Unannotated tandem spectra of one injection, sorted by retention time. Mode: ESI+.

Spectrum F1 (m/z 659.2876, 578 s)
Peak,peak_mz,rel_int
1,130.161,6
2,267.125,5
3,335.213,5
4,377.674,8
5,391.160,8
6,439.197,9
7,551.330,6
8,579.678,7
9,595.494,7
10,638.317,7
11,657.364,8
12,659.286,100

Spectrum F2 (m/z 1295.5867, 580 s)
Peak,peak_mz,rel_int
1,659.286,100
2,660.291,30
3,661.293,8
4,977.938,4
5,1295.581,15

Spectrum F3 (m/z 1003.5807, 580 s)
Peak,peak_mz,rel_int
1,367.282,12
2,659.286,100
3,660.291,33
4,661.293,10
5,828.421,3
6,1003.573,4

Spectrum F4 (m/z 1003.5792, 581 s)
Peak,peak_mz,rel_int
1,147.120,3
2,367.283,22
3,368.287,5
4,659.284,100
5,660.288,50
6,661.293,12
7,661.360,6
8,662.295,6
9,677.285,4
10,685.434,13
11,686.443,5
12,1003.579,9

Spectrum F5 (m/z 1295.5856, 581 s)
Peak,peak_mz,rel_int
1,659.286,100
2,660.004,3
3,660.290,40
4,661.295,17
5,677.289,5
6,977.954,6
7,1295.579,22

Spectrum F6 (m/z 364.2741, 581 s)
Peak,peak_mz,rel_int
1,112.025,21
2,131.000,18
3,158.967,25
4,198.982,23
5,289.074,24
6,300.891,19
7,309.205,30
8,324.394,26
9,327.220,26
10,335.061,28
11,341.230,27
12,343.266,57
13,345.220,49
14,345.277,26
15,346.225,21
16,346.718,25
17,346.877,30
18,362.244,19
19,364.275,100

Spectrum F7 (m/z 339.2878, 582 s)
Peak,peak_mz,rel_int
1,131.001,5
2,172.957,6
3,185.232,9
4,292.908,10
5,297.918,8
6,307.140,8
7,307.192,7
8,308.091,7
9,313.208,12
10,332.195,8
11,337.203,5
12,339.288,100

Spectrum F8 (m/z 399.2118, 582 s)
Peak,peak_mz,rel_int
1,147.119,12
2,287.032,7
3,297.211,8
4,299.226,7
5,314.200,8
6,315.085,6
7,317.230,14
8,331.214,6
9,337.072,5
10,347.140,7
11,355.247,9
12,356.145,20
13,356.180,9
14,365.144,21
15,366.166,9
16,367.790,5
17,368.143,15
18,375.871,6
19,376.657,20
20,377.153,14
21,377.656,6
22,399.209,100

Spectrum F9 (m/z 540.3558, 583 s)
Peak,peak_mz,rel_int
1,147.116,9
2,311.185,7
3,311.283,7
4,339.211,6
5,419.228,5
6,479.714,8
7,489.771,7
8,496.784,15
9,497.274,9
10,498.267,5
11,503.774,5
12,505.270,6
13,510.037,8
14,512.779,5
15,516.823,8
16,537.342,9
17,538.351,11
18,540.356,100

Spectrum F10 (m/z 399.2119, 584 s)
Peak,peak_mz,rel_int
1,147.123,8
2,162.132,7
3,163.146,7
4,295.197,8
5,299.223,9
6,302.377,7
7,313.203,7
8,317.229,9
9,331.209,8
10,339.227,11
11,355.281,7
12,356.140,14
13,357.141,7
14,358.744,7
15,362.964,7
16,365.144,20
17,366.143,7
18,367.650,15
19,368.147,7
20,373.278,9
21,376.657,10
22,399.212,100

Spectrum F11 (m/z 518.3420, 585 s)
Peak,peak_mz,rel_int
1,364.774,10
2,388.977,7
3,485.731,7
4,504.281,11
5,515.840,5
6,516.382,11
7,518.340,100

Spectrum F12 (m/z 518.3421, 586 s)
Peak,peak_mz,rel_int
1,186.075,8
2,242.935,7
3,309.204,7
4,345.219,5
5,363.225,5
6,402.840,6
7,420.856,5
8,424.815,5
9,496.263,7
10,500.809,6
11,515.392,23
12,516.306,6
13,516.396,7
14,518.345,100

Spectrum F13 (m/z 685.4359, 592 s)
Peak,peak_mz,rel_int
1,140.073,1
2,295.199,3
3,313.207,3
4,314.209,3
5,331.214,2
6,340.301,2
7,353.259,10
8,354.267,2
9,363.893,2
10,365.305,3
11,366.311,2
12,381.263,3
13,413.852,2
14,426.812,2
15,556.441,2
16,562.315,2
17,637.510,2
18,638.509,2
19,641.397,2
20,683.409,5
21,683.444,2
22,685.434,100

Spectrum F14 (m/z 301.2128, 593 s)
Peak,peak_mz,rel_int
1,109.104,7
2,177.170,7
3,212.924,7
4,240.241,12
5,257.248,5
6,258.248,22
7,259.249,5
8,276.258,4
9,301.214,100

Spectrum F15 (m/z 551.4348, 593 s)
Peak,peak_mz,rel_int
1,257.246,27
2,274.886,11
3,285.221,20
4,294.237,16
5,295.196,50
6,296.198,12
7,303.237,19
8,313.206,88
9,314.209,23
10,325.104,11
11,331.216,100
12,332.213,11
13,377.196,14
14,400.916,12
15,413.348,20
16,413.851,18
17,414.350,13
18,414.840,14
19,419.188,18
20,422.349,33
21,549.340,85
22,551.432,24

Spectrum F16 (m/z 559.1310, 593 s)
Peak,peak_mz,rel_int
1,301.210,100
2,302.216,16
3,303.216,4
4,425.377,3
5,522.749,3
6,559.130,45

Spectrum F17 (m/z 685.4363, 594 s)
Peak,peak_mz,rel_int
1,121.036,3
2,265.992,3
3,301.212,2
4,310.247,4
5,316.851,2
6,353.268,5
7,365.300,2
8,404.852,3
9,419.170,3
10,426.310,2
11,426.818,4
12,427.285,2
13,479.347,2
14,557.936,4
15,637.499,5
16,641.406,3
17,683.527,3
18,685.436,100

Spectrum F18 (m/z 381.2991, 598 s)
Peak,peak_mz,rel_int
1,112.029,10
2,114.024,3
3,131.002,14
4,149.013,5
5,223.054,5
6,227.048,2
7,245.160,12
8,246.158,4
9,295.195,5
10,323.229,5
11,324.229,5
12,331.212,4
13,341.238,8
14,342.240,6
15,359.246,10
16,360.250,3
17,364.276,3
18,378.289,15
19,378.791,19
20,379.292,16
21,379.797,3
22,381.298,100

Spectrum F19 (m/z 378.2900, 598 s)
Peak,peak_mz,rel_int
1,112.029,18
2,112.988,2
3,114.024,1
4,121.033,4
5,131.002,9
6,149.014,5
7,223.050,12
8,224.052,2
9,227.046,1
10,245.159,14
11,246.128,1
12,295.198,1
13,313.208,2
14,323.227,6
15,324.234,4
16,331.215,2
17,341.238,8
18,342.240,2
19,343.250,2
20,359.248,5
21,360.253,3
22,378.291,100

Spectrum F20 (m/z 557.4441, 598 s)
Peak,peak_mz,rel_int
1,112.029,29
2,121.036,4
3,131.001,4
4,223.049,21
5,245.159,38
6,323.224,11
7,341.235,8
8,359.248,7
9,378.290,100
10,378.791,56
11,379.294,17
12,379.797,4
13,380.287,4
14,415.275,7
15,557.445,24

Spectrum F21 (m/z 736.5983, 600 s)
Peak,peak_mz,rel_int
1,245.159,9
2,378.290,19
3,378.791,8
4,379.292,3
5,381.299,100
6,382.301,13
7,557.442,13
8,557.944,8
9,558.445,4

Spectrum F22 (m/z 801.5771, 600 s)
Peak,peak_mz,rel_int
1,130.999,6
2,177.010,7
3,184.075,8
4,323.227,41
5,324.228,13
6,341.237,73
7,341.286,6
8,342.241,11
9,359.246,67
10,360.252,14
11,361.257,6
12,381.300,9
13,397.263,16
14,397.320,7
15,415.272,14
16,443.266,100
17,444.268,19
18,461.280,12
19,755.564,18
20,756.570,16
21,799.575,10
22,801.574,35

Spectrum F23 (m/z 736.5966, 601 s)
Peak,peak_mz,rel_int
1,184.075,7
2,245.159,6
3,378.290,20
4,378.791,8
5,381.299,100
6,382.301,21
7,557.442,5
8,557.943,4

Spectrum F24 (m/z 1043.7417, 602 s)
Peak,peak_mz,rel_int
1,327.222,18
2,341.237,7
3,381.303,7
4,382.296,4
5,408.311,9
6,680.522,7
7,681.526,7
8,683.511,7
9,684.503,5
10,685.434,100
11,685.512,8
12,686.440,62
13,686.521,5
14,687.318,45
15,687.439,27
16,688.328,22
17,688.442,7
18,689.333,9
19,689.463,4
20,691.402,4
21,727.462,7
22,1043.748,5

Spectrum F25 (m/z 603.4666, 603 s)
Peak,peak_mz,rel_int
1,142.951,8
2,180.064,8
3,223.152,7
4,292.149,6
5,304.094,9
6,321.211,54
7,327.217,5
8,339.221,100
9,340.226,34
10,340.764,8
11,341.233,8
12,357.233,12
13,358.235,7
14,359.255,6
15,370.202,11
16,465.830,8
17,480.856,9
18,584.453,6
19,601.354,8
20,601.455,7

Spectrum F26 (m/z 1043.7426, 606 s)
Peak,peak_mz,rel_int
1,685.434,100
2,685.799,4
3,686.438,55
4,687.441,19

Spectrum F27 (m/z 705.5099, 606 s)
Peak,peak_mz,rel_int
1,163.027,7
2,180.074,7
3,184.074,13
4,300.894,4
5,302.894,6
6,378.791,7
7,381.292,8
8,478.318,7
9,478.469,7
10,673.430,7
11,703.389,9
12,703.511,8
13,705.514,100

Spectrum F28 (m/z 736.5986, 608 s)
Peak,peak_mz,rel_int
1,378.291,25
2,378.793,12
3,381.302,100
4,382.303,40
5,557.445,18
6,557.947,10
7,558.447,4

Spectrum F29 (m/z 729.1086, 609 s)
Peak,peak_mz,rel_int
1,189.063,8
2,237.169,21
3,238.172,12
4,341.306,15
5,370.303,46
6,370.802,37
7,371.300,18
8,371.797,11
9,381.291,8
10,399.301,21
11,400.301,10
12,401.301,9
13,473.346,9
14,474.357,9
15,549.456,100
16,549.956,80
17,550.457,55
18,550.957,22
19,551.455,9
20,685.435,77
21,686.434,65
22,687.437,14

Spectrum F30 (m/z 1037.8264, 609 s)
Peak,peak_mz,rel_int
1,321.211,7
2,323.225,14
3,327.237,8
4,339.221,15
5,340.221,12
6,341.241,28
7,342.238,7
8,343.269,7
9,357.231,7
10,381.299,18
11,398.268,6
12,415.275,9
13,480.752,7
14,497.273,8
15,548.797,7
16,678.169,7
17,679.517,60
18,680.520,24
19,685.434,100
20,686.437,38
21,755.558,7
22,1037.832,13

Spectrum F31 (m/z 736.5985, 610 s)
Peak,peak_mz,rel_int
1,378.292,25
2,378.793,13
3,379.294,5
4,381.301,100
5,382.303,28
6,557.443,10
7,557.947,6

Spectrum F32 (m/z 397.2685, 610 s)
Peak,peak_mz,rel_int
1,112.029,4
2,131.003,12
3,149.012,4
4,223.049,3
5,323.227,7
6,341.237,7
7,342.242,3
8,359.247,6
9,378.290,100
10,378.791,32
11,379.295,13

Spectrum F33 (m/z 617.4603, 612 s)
Peak,peak_mz,rel_int
1,302.193,9
2,341.229,6
3,359.255,6
4,367.681,10
5,440.349,11
6,443.270,5
7,568.409,9
8,576.388,8
9,576.923,8
10,615.316,7
11,615.392,8
12,615.459,9
13,617.458,100

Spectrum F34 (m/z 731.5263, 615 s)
Peak,peak_mz,rel_int
1,112.027,12
2,184.075,82
3,223.045,9
4,245.164,27
5,254.164,11
6,323.221,9
7,341.237,16
8,341.312,9
9,359.254,11
10,370.294,11
11,370.802,10
12,371.224,10
13,378.290,68
14,378.795,15
15,415.271,16
16,549.458,28
17,549.945,10
18,557.442,100
19,557.945,35
20,686.431,10
21,687.436,14
22,731.533,88

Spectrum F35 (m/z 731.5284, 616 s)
Peak,peak_mz,rel_int
1,125.000,9
2,184.076,100
3,185.076,9
4,223.052,15
5,245.161,47
6,302.885,7
7,323.228,8
8,370.296,11
9,370.803,12
10,371.295,10
11,378.290,35
12,415.274,14
13,417.324,9
14,549.455,14
15,550.464,10
16,557.444,57
17,557.624,8
18,557.944,15
19,558.443,9
20,686.430,17
21,687.448,17
22,731.527,34

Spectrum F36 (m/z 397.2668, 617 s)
Peak,peak_mz,rel_int
1,109.103,4
2,112.029,12
3,131.001,14
4,149.011,9
5,223.053,12
6,245.159,4
7,254.158,4
8,267.265,7
9,302.056,4
10,323.225,5
11,324.226,5
12,331.212,5
13,341.239,14
14,342.245,7
15,359.247,24
16,377.270,5
17,378.290,100
18,378.792,57
19,379.292,16
20,380.275,8
21,387.289,5
22,387.779,4

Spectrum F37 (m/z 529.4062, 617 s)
Peak,peak_mz,rel_int
1,100.960,6
2,112.034,9
3,161.128,5
4,223.054,6
5,261.959,7
6,311.010,6
7,323.224,13
8,341.240,5
9,359.238,4
10,378.285,6
11,378.324,7
12,419.241,4
13,460.238,6
14,514.624,6
15,515.983,8
16,527.822,6
17,529.410,100

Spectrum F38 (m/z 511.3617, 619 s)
Peak,peak_mz,rel_int
1,112.029,6
2,116.057,6
3,135.120,6
4,189.066,5
5,198.986,5
6,245.159,8
7,281.027,6
8,323.220,6
9,359.240,13
10,378.289,8
11,378.791,5
12,381.300,7
13,395.112,6
14,399.310,5
15,465.250,42
16,466.248,12
17,483.252,6
18,508.592,19
19,509.326,18
20,509.583,9
21,509.660,12
22,511.362,100

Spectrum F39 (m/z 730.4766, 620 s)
Peak,peak_mz,rel_int
1,184.075,100
2,185.082,5
3,360.253,5
4,370.298,10
5,371.303,6
6,378.290,7
7,382.305,5
8,392.283,4
9,399.299,5
10,419.295,5
11,496.351,5
12,550.900,4
13,552.451,5
14,566.948,5
15,648.436,4
16,685.436,20
17,686.440,20
18,687.437,10
19,727.431,4
20,728.478,5
21,728.560,4
22,730.478,60

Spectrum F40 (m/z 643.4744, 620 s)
Peak,peak_mz,rel_int
1,218.935,5
2,222.903,3
3,240.920,6
4,288.917,6
5,323.234,3
6,360.154,4
7,369.250,3
8,370.891,4
9,375.833,4
10,397.244,4
11,532.299,4
12,584.200,4
13,641.407,3
14,641.501,5
15,641.622,3
16,643.475,100

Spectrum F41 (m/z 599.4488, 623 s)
Peak,peak_mz,rel_int
1,139.048,4
2,181.023,4
3,261.110,4
4,490.820,4
5,597.350,6
6,597.403,4
7,599.447,100

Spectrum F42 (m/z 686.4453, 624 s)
Peak,peak_mz,rel_int
1,111.118,3
2,329.216,2
3,330.722,3
4,332.292,3
5,378.283,5
6,378.792,3
7,381.291,3
8,382.300,2
9,397.261,3
10,505.849,3
11,546.472,4
12,547.514,2
13,611.523,3
14,644.456,3
15,683.420,5
16,686.447,100

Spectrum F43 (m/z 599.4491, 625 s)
Peak,peak_mz,rel_int
1,381.292,6
2,534.794,9
3,596.372,5
4,596.917,7
5,597.920,5
6,599.449,100

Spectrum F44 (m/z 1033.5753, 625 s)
Peak,peak_mz,rel_int
1,381.295,28
2,382.300,6
3,385.232,5
4,407.142,12
5,456.792,3
6,675.264,100
7,676.266,32
8,677.273,17
9,678.276,5
10,693.282,4
11,891.614,3
12,1033.568,9

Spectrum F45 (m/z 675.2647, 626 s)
Peak,peak_mz,rel_int
1,174.099,6
2,259.186,5
3,282.285,8
4,311.708,6
5,316.221,8
6,320.858,4
7,359.257,5
8,361.878,5
9,407.046,6
10,407.141,81
11,408.144,17
12,409.139,6
13,581.154,7
14,672.440,5
15,673.444,7
16,675.264,100

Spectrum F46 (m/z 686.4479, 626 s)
Peak,peak_mz,rel_int
1,381.328,4
2,382.314,5
3,397.270,3
4,506.343,3
5,683.447,7
6,684.425,4
7,686.447,100

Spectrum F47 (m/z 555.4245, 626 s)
Peak,peak_mz,rel_int
1,99.023,4
2,112.029,3
3,112.990,4
4,131.004,3
5,149.013,3
6,223.047,10
7,245.159,4
8,295.194,3
9,341.232,5
10,341.313,3
11,359.252,3
12,378.289,23
13,378.792,16
14,379.286,3
15,416.288,4
16,485.170,4
17,520.787,4
18,553.331,3
19,555.424,100

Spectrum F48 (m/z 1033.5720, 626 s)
Peak,peak_mz,rel_int
1,381.297,28
2,382.307,15
3,385.240,10
4,407.139,14
5,408.149,5
6,588.456,4
7,675.262,100
8,675.389,6
9,676.268,28
10,676.360,6
11,677.266,18
12,678.694,6
13,679.283,4
14,679.549,5

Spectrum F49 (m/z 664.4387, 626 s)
Peak,peak_mz,rel_int
1,321.244,6
2,371.255,6
3,381.290,10
4,495.267,9
5,524.528,6
6,525.506,4
7,551.331,10
8,553.326,7
9,607.372,4
10,661.476,5
11,661.525,6
12,661.951,6
13,662.468,9
14,664.436,100

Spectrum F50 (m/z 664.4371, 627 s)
Peak,peak_mz,rel_int
1,184.077,2
2,302.705,2
3,309.216,1
4,376.875,2
5,381.293,3
6,439.222,3
7,458.217,2
8,495.269,6
9,496.266,3
10,522.496,1
11,524.502,6
12,551.335,2
13,552.304,1
14,598.749,1
15,607.385,1
16,661.392,2
17,661.468,2
18,661.484,3
19,661.953,1
20,662.445,3
21,662.488,4
22,664.436,100

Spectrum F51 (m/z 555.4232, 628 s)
Peak,peak_mz,rel_int
1,112.031,9
2,131.001,8
3,223.054,8
4,233.041,5
5,245.155,5
6,323.229,5
7,341.236,5
8,359.242,11
9,378.290,31
10,378.789,22
11,379.283,8
12,381.300,4
13,398.789,7
14,415.272,3
15,555.424,100

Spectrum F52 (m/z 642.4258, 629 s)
Peak,peak_mz,rel_int
1,226.167,9
2,252.917,6
3,286.922,9
4,460.254,8
5,527.208,10
6,540.761,8
7,573.413,10
8,574.405,7
9,595.394,7
10,611.424,13
11,623.518,7
12,640.386,7
13,640.587,6
14,642.423,100

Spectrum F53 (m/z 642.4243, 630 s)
Peak,peak_mz,rel_int
1,95.084,1
2,166.096,1
3,286.320,1
4,293.102,1
5,322.173,1
6,362.867,1
7,365.232,2
8,389.240,1
9,415.271,1
10,449.895,2
11,488.588,1
12,527.203,2
13,573.417,3
14,574.411,3
15,576.417,1
16,590.685,1
17,591.421,1
18,595.385,2
19,596.807,1
20,606.898,1
21,640.434,2
22,642.424,100

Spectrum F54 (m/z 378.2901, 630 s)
Peak,peak_mz,rel_int
1,112.029,6
2,131.001,9
3,158.996,8
4,223.048,8
5,245.156,18
6,323.226,15
7,341.235,20
8,345.225,7
9,345.723,9
10,359.241,11
11,371.366,7
12,378.290,100

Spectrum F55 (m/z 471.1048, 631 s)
Peak,peak_mz,rel_int
1,116.053,11
2,128.146,7
3,145.991,5
4,161.034,4
5,172.116,28
6,173.121,8
7,174.110,3
8,268.032,3
9,286.039,3
10,287.027,6
11,288.024,3
12,428.280,3
13,433.237,4
14,467.348,4
15,468.372,12
16,468.540,3
17,469.386,7
18,471.105,100

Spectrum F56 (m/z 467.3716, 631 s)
Peak,peak_mz,rel_int
1,116.054,10
2,172.114,20
3,286.049,4
4,325.261,6
5,464.436,6
6,467.372,100

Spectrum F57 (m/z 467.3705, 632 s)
Peak,peak_mz,rel_int
1,116.052,11
2,128.141,8
3,172.117,24
4,286.038,5
5,428.286,4
6,465.250,3
7,467.370,100

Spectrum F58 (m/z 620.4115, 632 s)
Peak,peak_mz,rel_int
1,140.032,3
2,365.189,2
3,397.273,2
4,494.827,3
5,577.534,2
6,617.391,2
7,617.467,5
8,618.419,3
9,618.447,3
10,620.410,100

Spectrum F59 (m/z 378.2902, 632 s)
Peak,peak_mz,rel_int
1,83.048,13
2,112.033,13
3,131.003,20
4,149.009,9
5,150.073,16
6,223.052,26
7,245.160,12
8,323.233,11
9,335.234,10
10,341.241,17
11,342.235,10
12,349.263,13
13,359.255,26
14,376.785,13
15,378.292,100

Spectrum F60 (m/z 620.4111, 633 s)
Peak,peak_mz,rel_int
1,265.178,1
2,359.247,1
3,365.198,2
4,397.253,2
5,440.775,2
6,461.272,1
7,504.375,2
8,553.229,1
9,577.534,2
10,617.396,1
11,617.453,2
12,618.461,1
13,618.880,2
14,620.410,100

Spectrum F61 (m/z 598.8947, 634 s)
Peak,peak_mz,rel_int
1,563.045,6
2,595.383,7
3,595.906,6
4,598.898,100

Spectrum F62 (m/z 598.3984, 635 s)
Peak,peak_mz,rel_int
1,226.959,2
2,329.255,2
3,335.072,2
4,360.196,2
5,422.826,1
6,477.048,2
7,498.778,2
8,595.368,2
9,596.380,1
10,598.398,100

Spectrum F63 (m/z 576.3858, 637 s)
Peak,peak_mz,rel_int
1,323.226,5
2,359.248,5
3,394.250,6
4,504.344,8
5,533.235,8
6,557.726,6
7,573.403,6
8,573.899,6
9,574.364,4
10,574.403,7
11,574.436,7
12,574.559,6
13,576.384,100

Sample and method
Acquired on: maXis
Study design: Subgingival and supragingival biofilms from adults with chronic periodontitis were sampled before and after a sodium hypochlorite or water rinse. Metabolite profiles were measured by LC-MS/MS and related to pocket depth and treatment over three visits.
This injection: clinical group: chronic periodontitis; method: C18 reversed-phase UPLC, maXis Q-TOF, positive ESI; time: day 14 (visit 2)
Data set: Periodontitis
